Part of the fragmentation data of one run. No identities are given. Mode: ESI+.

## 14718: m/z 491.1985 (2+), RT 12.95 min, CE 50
(177.9139, 0.24), (179.1275, 0.23), (228.4010, 1.00), (228.4331, 0.95), (263.0881, 0.40), (378.1149, 0.36), (604.3326, 0.32), (662.9225, 0.22)

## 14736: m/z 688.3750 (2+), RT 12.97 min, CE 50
(171.0771, 0.36), (184.2924, 0.32), (209.6221, 0.32), (228.4054, 0.65), (228.4341, 0.72), (280.9848, 0.35), (288.2072, 0.37), (484.8530, 0.41), (543.5641, 0.42), (603.3260, 1.00), (688.3741, 0.62), (992.2603, 0.42), (1307.7010, 0.37)

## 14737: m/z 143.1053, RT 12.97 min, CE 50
(55.0542, 0.37), (70.0651, 1.00), (86.0964, 0.40), (98.0970, 0.43), (112.0870, 0.37)

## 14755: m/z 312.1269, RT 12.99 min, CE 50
(55.9086, 0.22), (84.0809, 1.00), (85.0843, 0.49), (258.7599, 0.22)

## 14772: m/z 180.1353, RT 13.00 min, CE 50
(60.0555, 0.11), (61.0589, 0.43), (73.0751, 1.00), (74.0785, 0.70), (76.0940, 0.06), (116.1010, 0.05), (120.0838, 0.20), (134.1111, 0.10), (135.1134, 0.05), (163.1093, 0.05), (180.1363, 0.14)

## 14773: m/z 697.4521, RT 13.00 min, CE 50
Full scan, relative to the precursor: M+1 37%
(116.0705, 0.11), (175.1189, 1.00), (248.3107, 0.06), (628.3810, 0.08)

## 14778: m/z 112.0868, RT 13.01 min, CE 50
(56.0495, 0.16), (70.0651, 0.92), (84.0811, 0.22), (95.0599, 1.00), (112.0868, 0.84)

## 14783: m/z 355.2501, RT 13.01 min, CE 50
(70.0651, 0.77), (74.0786, 0.61), (175.1198, 1.00), (217.9065, 0.70)

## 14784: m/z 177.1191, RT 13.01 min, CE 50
(60.0555, 0.43), (61.0526, 0.05), (61.0588, 0.05), (70.0650, 1.00), (71.0683, 0.34), (72.0718, 0.15), (117.0739, 0.05), (118.0750, 0.16), (130.0977, 0.04), (132.1024, 0.04), (160.0972, 0.04)

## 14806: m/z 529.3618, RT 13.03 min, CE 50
(56.9428, 0.07), (69.1316, 0.07), (69.1367, 0.07), (70.0651, 0.11), (70.5752, 0.06), (80.4519, 0.07), (97.2641, 0.07), (159.3814, 0.08), (175.1191, 0.09), (195.2831, 0.06), (228.4116, 1.00)

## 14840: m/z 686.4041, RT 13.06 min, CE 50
(73.1615, 0.11), (127.5830, 0.11), (150.3542, 0.12), (228.4178, 1.00), (234.4841, 0.14), (338.1817, 0.31), (342.5607, 0.14), (497.9668, 0.12), (664.3526, 0.13)

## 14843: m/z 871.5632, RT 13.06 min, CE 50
(97.5908, 0.10), (175.1193, 0.23), (228.3957, 0.24), (228.4277, 1.00), (295.5195, 0.11), (309.0533, 0.10), (558.5677, 0.12)

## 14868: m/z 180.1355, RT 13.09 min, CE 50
(61.0590, 0.44), (73.0751, 1.00), (74.0784, 0.84), (110.0169, 0.14), (120.0845, 0.20), (134.1113, 0.14), (180.1346, 0.16)

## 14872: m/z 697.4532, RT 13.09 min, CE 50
(85.1997, 0.20), (87.4110, 0.18), (175.1194, 0.35), (228.3979, 0.36), (228.4295, 1.00), (538.4974, 0.19)

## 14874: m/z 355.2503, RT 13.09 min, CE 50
(110.9435, 0.40), (146.3137, 0.48), (228.4278, 1.00)

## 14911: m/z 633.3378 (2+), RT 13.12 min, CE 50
(177.2454, 0.08), (228.4173, 1.00), (262.9585, 0.07), (319.7033, 0.09), (363.0845, 0.08), (405.2223, 0.08), (633.3441, 0.14)

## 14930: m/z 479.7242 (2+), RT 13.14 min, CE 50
(127.9587, 0.17), (228.4062, 1.00), (228.4380, 0.41), (504.9073, 0.17), (575.6403, 0.17)

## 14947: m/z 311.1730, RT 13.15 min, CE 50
(56.0494, 0.04), (84.0807, 1.00), (85.0839, 0.42), (129.1022, 0.05)

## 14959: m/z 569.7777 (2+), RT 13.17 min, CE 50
(127.0862, 0.08), (129.1020, 0.10), (171.0763, 0.11), (228.3944, 0.14), (228.4247, 1.00), (322.4158, 0.09), (366.2072, 0.10), (449.5869, 0.09), (895.3923, 0.14)

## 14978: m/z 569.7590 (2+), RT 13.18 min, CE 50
(121.5117, 0.23), (127.0867, 0.37), (143.0818, 0.30), (155.0820, 0.37), (171.0762, 0.42), (228.4001, 0.63), (228.4323, 1.00), (244.1292, 0.25), (256.2453, 0.25), (355.1309, 0.25), (372.2218, 0.49), (628.2706, 0.29), (895.3804, 0.35), (939.3725, 0.28)

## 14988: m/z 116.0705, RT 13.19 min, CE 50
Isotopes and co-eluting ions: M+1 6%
(70.0650, 1.00), (116.0705, 0.21)

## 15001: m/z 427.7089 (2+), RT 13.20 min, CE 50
(127.2569, 0.22), (228.4235, 1.00), (267.0956, 0.28)

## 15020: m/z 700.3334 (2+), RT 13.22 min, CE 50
(228.4243, 1.00), (231.9866, 0.09), (236.2158, 0.11), (447.9967, 0.13)

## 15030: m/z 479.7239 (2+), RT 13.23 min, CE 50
(228.4237, 1.00), (283.7718, 0.12), (361.7675, 0.11), (681.1176, 0.13)

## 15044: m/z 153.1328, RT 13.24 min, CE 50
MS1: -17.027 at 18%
(89.0975, 1.00), (136.1063, 0.14)

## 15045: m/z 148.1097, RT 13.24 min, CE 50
(84.0807, 0.32), (85.0840, 1.00), (131.0898, 0.22)

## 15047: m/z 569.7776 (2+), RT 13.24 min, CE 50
(127.0865, 0.68), (171.0792, 0.54), (193.6560, 0.41), (198.9171, 0.41), (228.4279, 1.00), (372.2256, 0.91), (378.9290, 0.49), (1115.6262, 0.54)

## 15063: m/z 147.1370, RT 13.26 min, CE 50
(84.0807, 1.00), (130.0862, 0.18)

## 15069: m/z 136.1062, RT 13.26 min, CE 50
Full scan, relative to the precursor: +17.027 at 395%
(89.0975, 1.00), (136.1064, 0.21)

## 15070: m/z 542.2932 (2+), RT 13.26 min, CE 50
(127.0873, 0.26), (129.1021, 0.25), (130.0866, 0.19), (143.0809, 0.16), (147.1131, 0.30), (171.0764, 0.27), (226.1556, 0.23), (228.4187, 0.31), (244.1660, 0.55), (301.1880, 0.16), (414.2343, 1.00), (542.2905, 0.47), (550.2272, 0.10), (934.4740, 0.10)

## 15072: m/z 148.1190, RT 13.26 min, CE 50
(84.0807, 0.29), (85.0840, 1.00), (131.0897, 0.22)

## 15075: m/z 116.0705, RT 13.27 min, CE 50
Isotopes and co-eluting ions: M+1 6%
(70.0651, 1.00), (116.0706, 0.22)

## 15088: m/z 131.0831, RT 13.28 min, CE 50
(84.0807, 0.23), (85.0840, 1.00)

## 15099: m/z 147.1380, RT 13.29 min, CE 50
(84.0806, 1.00), (130.0861, 0.20)

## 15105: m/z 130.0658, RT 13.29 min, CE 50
(84.0807, 1.00)

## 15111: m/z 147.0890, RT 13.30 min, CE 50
(84.0807, 1.00), (130.0861, 0.21)

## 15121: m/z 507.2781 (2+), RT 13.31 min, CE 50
(143.0829, 0.15), (143.1181, 0.41), (228.4175, 1.00), (237.1320, 0.15), (413.7141, 0.27), (422.2208, 0.18), (507.2762, 0.49)

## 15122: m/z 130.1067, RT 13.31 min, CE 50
(84.0807, 1.00)

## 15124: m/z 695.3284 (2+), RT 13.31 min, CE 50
(193.4532, 0.23), (228.4105, 1.00), (356.5876, 0.21), (358.2096, 0.18), (695.3295, 0.73)

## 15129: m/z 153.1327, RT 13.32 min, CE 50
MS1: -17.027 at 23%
(89.0975, 1.00), (136.1063, 0.15)

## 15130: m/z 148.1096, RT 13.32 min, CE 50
(84.0807, 0.30), (85.0839, 1.00), (131.0897, 0.24)

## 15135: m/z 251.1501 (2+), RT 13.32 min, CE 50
(82.0526, 0.08), (86.0965, 0.19), (95.0605, 0.06), (110.0712, 1.00), (166.0611, 0.15), (178.1336, 0.16), (223.1558, 0.12), (228.4262, 0.13), (251.1503, 0.54)

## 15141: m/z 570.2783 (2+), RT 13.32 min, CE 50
(129.1020, 0.28), (143.5031, 0.21), (179.3806, 0.23), (228.4058, 1.00), (228.4365, 0.32), (291.8114, 0.23), (372.2244, 0.42), (373.2310, 0.23)

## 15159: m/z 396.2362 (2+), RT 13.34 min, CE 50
(84.0441, 0.07), (84.0807, 1.00), (102.0544, 0.08), (120.0810, 0.15), (228.4058, 0.10), (228.4351, 0.10), (231.1485, 0.09), (244.1668, 0.08)

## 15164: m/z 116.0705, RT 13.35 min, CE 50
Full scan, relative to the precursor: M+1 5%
(70.0650, 1.00), (116.0705, 0.22)

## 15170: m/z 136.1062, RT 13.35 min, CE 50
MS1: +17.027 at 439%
(89.0974, 1.00), (136.1062, 0.21)

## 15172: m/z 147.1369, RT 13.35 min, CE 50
(84.0806, 1.00), (130.0861, 0.18)

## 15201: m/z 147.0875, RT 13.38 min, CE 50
(84.0807, 1.00), (130.0862, 0.19)

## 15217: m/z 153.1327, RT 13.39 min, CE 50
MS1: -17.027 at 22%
(59.0596, 0.04), (89.0974, 1.00), (136.1063, 0.14)

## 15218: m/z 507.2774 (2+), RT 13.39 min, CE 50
(112.0873, 0.30), (115.0867, 0.29), (143.0814, 0.36), (143.1180, 1.00), (171.0770, 0.23), (228.4173, 0.66), (413.7112, 0.65), (414.2131, 0.25), (422.2276, 0.33), (507.2782, 0.97), (713.3627, 0.24), (801.4265, 0.20), (826.4094, 0.57), (843.4326, 0.13)

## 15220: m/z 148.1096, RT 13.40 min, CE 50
(84.0807, 0.31), (85.0839, 1.00), (131.0897, 0.22)

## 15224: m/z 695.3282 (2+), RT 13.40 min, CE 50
(171.0761, 0.34), (228.4007, 0.29), (228.4277, 0.52), (262.9688, 0.17), (400.4642, 0.15), (582.2978, 0.46), (610.2544, 0.20), (695.3287, 1.00), (950.4800, 0.36), (1250.5070, 0.19)

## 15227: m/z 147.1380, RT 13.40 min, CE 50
(84.0807, 1.00), (130.0862, 0.19)

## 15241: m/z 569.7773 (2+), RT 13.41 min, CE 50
(127.0878, 0.27), (166.9039, 0.22), (171.0761, 0.36), (178.1838, 0.22), (211.5035, 0.22), (226.1204, 0.25), (228.4167, 1.00), (372.2263, 0.50), (452.4667, 0.31), (913.4358, 0.33), (951.0436, 0.28), (1094.7273, 0.24)

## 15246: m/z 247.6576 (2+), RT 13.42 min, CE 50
(56.0494, 0.10), (70.0651, 0.80), (74.0600, 0.38), (75.7281, 0.06), (84.0807, 1.00), (110.0714, 0.25), (129.1022, 0.39), (130.0864, 0.29), (147.1130, 0.21), (156.0763, 0.13), (228.4010, 0.23), (228.4333, 0.23), (267.2365, 0.07), (395.3654, 0.07)

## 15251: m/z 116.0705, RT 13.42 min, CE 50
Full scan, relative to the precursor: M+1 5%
(70.0650, 1.00), (116.0705, 0.21)

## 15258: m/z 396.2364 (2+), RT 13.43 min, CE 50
(84.0445, 0.09), (84.0807, 1.00), (120.0811, 0.14), (129.1023, 0.09), (133.6449, 0.07), (228.4253, 0.34), (231.1505, 0.12), (244.1654, 0.06)

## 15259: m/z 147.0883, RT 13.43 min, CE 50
(84.0806, 1.00), (130.0862, 0.19)

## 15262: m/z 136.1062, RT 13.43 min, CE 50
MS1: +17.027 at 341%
(89.0975, 1.00), (91.0542, 0.11), (136.1063, 0.22)

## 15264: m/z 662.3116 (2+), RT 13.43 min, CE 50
(171.0755, 0.21), (187.1088, 0.29), (201.9493, 0.24), (228.4176, 1.00), (505.2503, 0.23), (576.3246, 0.22)

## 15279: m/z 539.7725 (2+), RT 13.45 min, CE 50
(115.0864, 0.13), (122.3124, 0.09), (158.2373, 0.12), (187.1075, 0.18), (228.4176, 1.00), (539.7723, 0.25), (677.3497, 0.17), (705.3417, 0.13), (862.4981, 0.10)

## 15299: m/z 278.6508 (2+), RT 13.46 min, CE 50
(60.0557, 0.24), (70.0649, 1.00), (71.0492, 0.17), (84.0807, 0.30), (111.7127, 0.16), (116.0696, 0.19), (125.0711, 0.44), (153.0663, 0.69), (158.0926, 0.22), (175.1192, 0.24), (195.0764, 0.41), (228.4264, 0.90), (303.1775, 0.25), (457.1121, 0.18)

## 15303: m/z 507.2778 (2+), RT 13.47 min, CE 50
(112.0870, 0.14), (115.0865, 0.18), (143.0818, 0.17), (143.1179, 0.75), (171.0758, 0.20), (197.1036, 0.10), (228.4093, 0.30), (304.3322, 0.10), (413.7099, 0.53), (414.2144, 0.16), (422.2250, 0.25), (507.2773, 1.00), (713.3661, 0.15), (826.4150, 0.37)

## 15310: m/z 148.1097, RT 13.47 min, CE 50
(84.0443, 0.04), (84.0807, 0.31), (85.0839, 1.00), (131.0897, 0.17)

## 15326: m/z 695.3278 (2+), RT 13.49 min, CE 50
(171.0764, 0.14), (228.4120, 0.36), (460.6895, 0.12), (485.5990, 0.10), (582.2986, 0.29), (695.3293, 1.00), (877.3876, 0.19), (950.4723, 0.21), (1233.5537, 0.12)

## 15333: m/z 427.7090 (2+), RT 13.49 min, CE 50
(107.0591, 0.17), (124.2937, 0.17), (127.0858, 0.20), (129.1017, 0.26), (200.0931, 0.18), (216.5241, 0.17), (228.4075, 1.00), (228.4392, 0.36), (394.7524, 0.21), (611.2562, 0.29), (653.9107, 0.19), (669.5886, 0.17), (813.4579, 0.21)

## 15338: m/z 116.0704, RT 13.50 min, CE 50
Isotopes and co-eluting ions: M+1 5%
(70.0650, 1.00), (116.0705, 0.22)

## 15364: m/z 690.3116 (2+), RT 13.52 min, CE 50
(143.0818, 0.16), (154.4085, 0.09), (171.0760, 0.11), (185.0721, 0.10), (187.1077, 0.21), (228.3948, 0.15), (228.4254, 1.00), (296.2097, 0.08), (454.2346, 0.18), (626.6260, 0.10), (643.1351, 0.10), (728.3377, 0.16), (926.3986, 0.10), (1094.3018, 0.13)

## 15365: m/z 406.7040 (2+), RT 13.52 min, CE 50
(113.8989, 0.15), (170.7989, 0.18), (183.0185, 0.16), (228.4266, 1.00), (293.7054, 0.14), (490.3747, 0.17)

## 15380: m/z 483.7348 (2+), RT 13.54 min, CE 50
(141.0562, 0.10), (228.3962, 0.26), (228.4282, 1.00), (233.0342, 0.09), (513.2429, 0.15), (517.1351, 0.10)

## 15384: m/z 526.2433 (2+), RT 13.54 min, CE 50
(134.7923, 0.39), (139.6026, 0.41), (176.4209, 0.40), (189.0867, 0.45), (228.4043, 1.00), (228.4333, 0.60), (286.1392, 0.71), (694.3623, 0.57), (766.3558, 0.97)

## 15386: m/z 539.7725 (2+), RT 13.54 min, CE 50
(129.1025, 0.09), (129.6790, 0.07), (153.8641, 0.07), (191.5281, 0.08), (228.4050, 1.00), (228.4371, 0.48), (240.8017, 0.07), (357.7155, 0.08), (805.3510, 0.08)

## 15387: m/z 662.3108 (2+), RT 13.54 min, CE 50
(154.0773, 0.09), (171.0750, 0.10), (187.1074, 0.09), (228.4178, 1.00), (475.8374, 0.11), (594.0417, 0.09), (884.0236, 0.11), (1231.3102, 0.11)

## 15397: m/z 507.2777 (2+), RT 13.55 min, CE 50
(143.1173, 0.36), (228.3975, 0.32), (228.4281, 1.00), (310.6455, 0.18), (413.7151, 0.24), (647.4355, 0.21), (744.7601, 0.21), (826.4158, 0.30)

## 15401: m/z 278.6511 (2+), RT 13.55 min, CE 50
(59.8669, 0.17), (70.0650, 1.00), (75.9718, 0.15), (84.0808, 0.41), (104.0027, 0.15), (116.0710, 0.22), (120.0816, 0.37), (125.0712, 0.30), (153.0660, 0.46), (195.0770, 0.27), (217.4630, 0.16), (228.4096, 0.36), (303.1793, 0.29)

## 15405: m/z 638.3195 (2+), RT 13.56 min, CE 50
(143.0824, 0.33), (171.0762, 0.37), (174.2122, 0.30), (211.9687, 0.34), (228.4043, 1.00), (228.4350, 0.76), (457.7841, 0.35), (527.7435, 0.31), (1090.5115, 0.56)

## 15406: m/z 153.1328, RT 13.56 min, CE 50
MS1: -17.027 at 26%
(89.0974, 1.00), (136.1063, 0.15), (139.9892, 0.05)

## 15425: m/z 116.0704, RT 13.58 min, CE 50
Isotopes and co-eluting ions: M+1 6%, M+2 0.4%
(70.0650, 1.00), (116.0705, 0.22)

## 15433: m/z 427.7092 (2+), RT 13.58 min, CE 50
(115.0863, 0.30), (121.4348, 0.21), (155.0457, 0.44), (228.4016, 1.00), (228.4340, 1.00), (333.7786, 0.24), (411.2105, 0.27), (427.7130, 0.30), (483.1958, 0.79), (554.2220, 0.23), (583.2634, 0.29), (611.2481, 0.52), (640.1277, 0.23)

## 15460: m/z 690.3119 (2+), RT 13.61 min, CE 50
(171.0761, 0.18), (187.1080, 0.43), (228.4025, 1.00), (228.4351, 0.69), (229.4767, 0.12), (357.1799, 0.17), (448.1994, 0.15), (454.2270, 0.24), (756.3328, 0.14), (798.3503, 0.17), (926.4027, 0.20), (1193.5295, 0.15)

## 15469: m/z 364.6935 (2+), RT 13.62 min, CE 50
(84.0805, 0.40), (85.4829, 0.24), (86.0600, 0.62), (94.0267, 0.26), (108.5070, 0.27), (115.9506, 0.25), (158.0914, 0.27), (228.4020, 1.00), (228.4345, 0.82), (467.2299, 0.29)

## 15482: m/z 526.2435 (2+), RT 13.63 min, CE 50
(110.0715, 0.49), (223.1554, 0.26), (228.3977, 0.31), (228.4288, 1.00), (345.3641, 0.16), (591.2307, 0.17)

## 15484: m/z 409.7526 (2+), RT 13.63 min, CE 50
(86.0964, 0.27), (101.0707, 0.15), (102.0549, 0.15), (129.1021, 0.68), (137.5196, 0.16), (140.0708, 0.20), (164.6397, 0.13), (203.1024, 0.23), (227.3967, 0.15), (228.4124, 1.00), (230.1490, 0.13), (376.2557, 0.15), (395.0926, 0.14), (784.9886, 0.15)

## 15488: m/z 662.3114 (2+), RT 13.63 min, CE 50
(143.0820, 0.64), (190.9324, 0.42), (203.6650, 0.38), (216.2683, 0.38), (228.4022, 0.93), (228.4314, 1.00), (289.7035, 0.39), (527.7460, 0.45), (926.4399, 0.47)

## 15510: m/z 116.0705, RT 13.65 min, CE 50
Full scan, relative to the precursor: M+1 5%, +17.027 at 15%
(70.0650, 1.00), (116.0705, 0.22)

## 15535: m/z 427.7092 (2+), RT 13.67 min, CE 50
(129.1019, 0.20), (155.0448, 0.26), (228.4169, 1.00), (244.1643, 0.18), (255.1669, 0.13), (294.1212, 0.16), (302.9694, 0.14), (338.4241, 0.15), (411.2110, 0.17), (427.7130, 0.16), (483.1956, 0.63), (611.2520, 0.43), (683.7699, 0.16), (789.7062, 0.16)

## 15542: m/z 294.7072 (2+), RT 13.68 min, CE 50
(69.2740, 0.08), (72.0807, 1.00), (74.0599, 0.14), (84.0806, 0.92), (86.0964, 0.55), (90.3081, 0.09), (107.8922, 0.08), (129.1023, 0.58), (130.0869, 0.10), (133.9001, 0.09), (186.0800, 0.10), (228.4178, 0.70), (363.1350, 0.09)

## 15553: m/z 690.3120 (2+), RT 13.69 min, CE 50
(143.0829, 0.21), (187.1089, 0.25), (228.4281, 1.00), (297.3953, 0.25), (454.2299, 0.25), (696.9960, 0.24)

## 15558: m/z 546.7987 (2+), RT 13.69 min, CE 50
(127.0870, 0.14), (137.5190, 0.08), (148.1676, 0.08), (228.3953, 0.14), (228.4253, 1.00), (437.4123, 0.08), (813.8270, 0.11), (943.6359, 0.09)

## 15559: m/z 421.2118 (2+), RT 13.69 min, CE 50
(91.9471, 0.32), (94.9976, 0.27), (126.5908, 0.27), (228.4016, 1.00), (228.4341, 0.93), (287.1757, 0.27), (295.6664, 0.25), (473.0481, 0.35), (495.4133, 0.27), (703.9634, 0.28)

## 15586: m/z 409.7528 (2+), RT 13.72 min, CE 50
(95.2778, 0.20), (97.0047, 0.20), (125.7303, 0.19), (129.1024, 0.50), (146.4536, 0.20), (194.4238, 0.20), (203.1047, 0.23), (214.9177, 0.20), (225.9488, 0.19), (228.4176, 1.00), (414.6622, 0.20), (525.7999, 0.20), (735.8092, 0.20), (748.8287, 0.20)

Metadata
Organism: Escherichia coli
Acquired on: Thermo Orbitrap Exploris 240
Sample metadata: treatment: untreated growth control; material: culture supernatant; strain: clinical isolate; time: 0 h
Data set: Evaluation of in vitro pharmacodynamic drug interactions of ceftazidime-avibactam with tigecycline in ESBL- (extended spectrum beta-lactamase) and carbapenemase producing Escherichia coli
